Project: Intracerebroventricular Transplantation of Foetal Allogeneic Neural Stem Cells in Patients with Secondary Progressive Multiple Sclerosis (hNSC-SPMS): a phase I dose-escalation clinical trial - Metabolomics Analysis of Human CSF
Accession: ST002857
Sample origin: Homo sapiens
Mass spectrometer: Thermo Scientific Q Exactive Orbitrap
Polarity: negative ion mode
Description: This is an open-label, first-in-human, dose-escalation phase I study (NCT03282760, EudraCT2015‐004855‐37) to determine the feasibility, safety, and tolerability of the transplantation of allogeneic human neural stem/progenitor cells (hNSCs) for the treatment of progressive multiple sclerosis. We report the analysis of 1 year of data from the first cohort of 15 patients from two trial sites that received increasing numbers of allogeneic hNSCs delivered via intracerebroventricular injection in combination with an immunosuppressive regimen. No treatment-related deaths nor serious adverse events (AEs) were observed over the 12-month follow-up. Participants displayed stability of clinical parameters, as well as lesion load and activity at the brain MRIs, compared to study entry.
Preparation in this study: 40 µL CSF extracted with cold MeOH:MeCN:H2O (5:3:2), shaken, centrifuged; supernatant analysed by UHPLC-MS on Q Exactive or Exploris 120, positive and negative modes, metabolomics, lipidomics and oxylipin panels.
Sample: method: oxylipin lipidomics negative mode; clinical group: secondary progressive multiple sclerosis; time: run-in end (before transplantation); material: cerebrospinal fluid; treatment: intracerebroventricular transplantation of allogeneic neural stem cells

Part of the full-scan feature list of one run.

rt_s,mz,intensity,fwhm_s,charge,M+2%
47,334.8517,6.7e4,2,-,-
47,132.9223,6.6e4,6,-,-
47,276.8929,5.9e4,1,-,-
47,130.9824,4.9e4,2,-,-
47,262.9302,2.7e5,2,1,58
47,115.9194,1.6e5,7,-,-
47,256.8352,1.0e5,3,-,-
47,260.9510,8.8e4,2,-,-
47,234.9350,8.5e4,2,-,-
47,141.9177,7.2e4,4,-,-
47,254.8379,6.7e4,3,-,-
47,158.8920,5.2e4,4,-,-
47,262.9483,5.0e4,1,-,-
47,166.9235,4.0e4,4,-,-
47,240.9816,2.0e5,4,-,-
47,256.8958,1.3e5,2,-,-
47,164.9264,1.2e5,4,-,-
47,112.9218,9.9e4,4,-,-
47,316.7910,9.1e4,3,-,-
47,180.8588,8.8e4,5,-,-
47,312.7969,7.0e4,3,-,-
47,226.9032,7.0e4,2,-,-
47,232.8434,6.9e4,2,-,-
47,258.8324,6.8e4,3,-,-
47,224.9059,6.5e4,3,-,-
47,242.9788,5.7e4,3,-,-
47,288.8961,4.9e4,2,-,-
48,244.8696,2.0e5,2,-,-
48,242.8724,1.7e5,2,-,-
48,110.9247,1.4e5,3,-,-
48,246.8668,1.1e5,2,-,-
48,234.8406,1.0e5,2,-,-
48,126.9024,6.5e4,4,-,-
48,272.8123,5.5e4,4,-,-
48,286.8988,4.7e4,1,-,-
48,132.8990,4.5e4,2,-,-
48,598.5531,4.4e4,2,-,-
48,176.8581,4.1e4,3,-,-
48,196.8789,4.0e4,2,-,-
48,203.0078,3.9e4,3,-,-
48,310.7566,3.8e4,2,-,-
48,330.7703,3.5e4,3,-,-
48,134.8825,3.0e5,3,-,-
48,136.8905,2.8e5,3,-,-
48,154.8975,2.7e5,4,-,-
48,303.9211,2.6e5,3,-,-
48,156.8944,2.2e5,4,-,-
48,167.8333,2.1e5,4,-,-
48,305.9182,1.9e5,3,-,-
48,170.8324,1.8e5,3,-,-
48,308.7595,1.4e5,4,-,-
48,364.7207,1.2e5,3,-,-
48,168.8353,1.2e5,2,-,-
48,135.8936,1.1e5,2,-,-
48,172.8292,1.0e5,3,-,-
48,480.6382,9.5e4,4,-,-
48,339.8976,8.9e4,3,-,-
48,341.8947,8.8e4,2,-,-
48,424.6767,7.7e4,3,-,-
48,228.9932,7.2e4,4,-,-
48,236.8378,7.1e4,2,-,-
48,366.7179,7.1e4,3,-,-
48,185.9807,7.0e4,4,-,-
48,188.8472,6.9e4,3,-,-
48,542.5910,6.4e4,3,-,-
48,177.8591,6.1e4,4,-,-
48,558.5685,5.5e4,3,-,-
48,212.0203,4.4e4,5,-,-
48,226.8088,4.1e4,1,-,-
48,267.9443,4.1e4,4,-,-
48,260.7870,2.9e5,3,-,-
48,155.8646,2.6e5,2,-,-
48,244.8092,1.9e5,3,-,-
48,257.8192,1.7e5,4,-,-
48,255.8222,1.7e5,4,-,-
48,302.7681,1.6e5,3,-,-
48,320.7428,1.5e5,4,-,-
48,161.8415,1.3e5,4,-,-
48,362.7239,1.1e5,4,-,-
48,422.6796,1.0e5,4,-,-
48,554.5736,1.0e5,3,-,-
48,250.8006,1.0e5,3,-,-
48,556.5712,9.9e4,3,-,-
48,540.5939,9.9e4,3,-,-
48,420.6825,9.8e4,4,-,-
48,538.5969,9.8e4,3,-,-
48,219.8627,9.6e4,3,-,-
48,219.8451,9.3e4,5,-,-
48,482.6353,8.7e4,3,-,-
48,169.8333,8.3e4,3,-,-
48,159.8442,7.9e4,3,-,-
48,614.5296,7.7e4,3,-,-
48,612.5325,7.5e4,3,-,-
48,478.6411,7.2e4,3,-,-
48,440.6548,7.2e4,3,-,-
48,494.6183,7.1e4,3,-,-
48,178.8582,7.0e4,5,-,-
48,498.6121,6.9e4,3,-,-
48,228.9523,6.7e4,3,-,-
48,174.8601,6.7e4,4,-,-
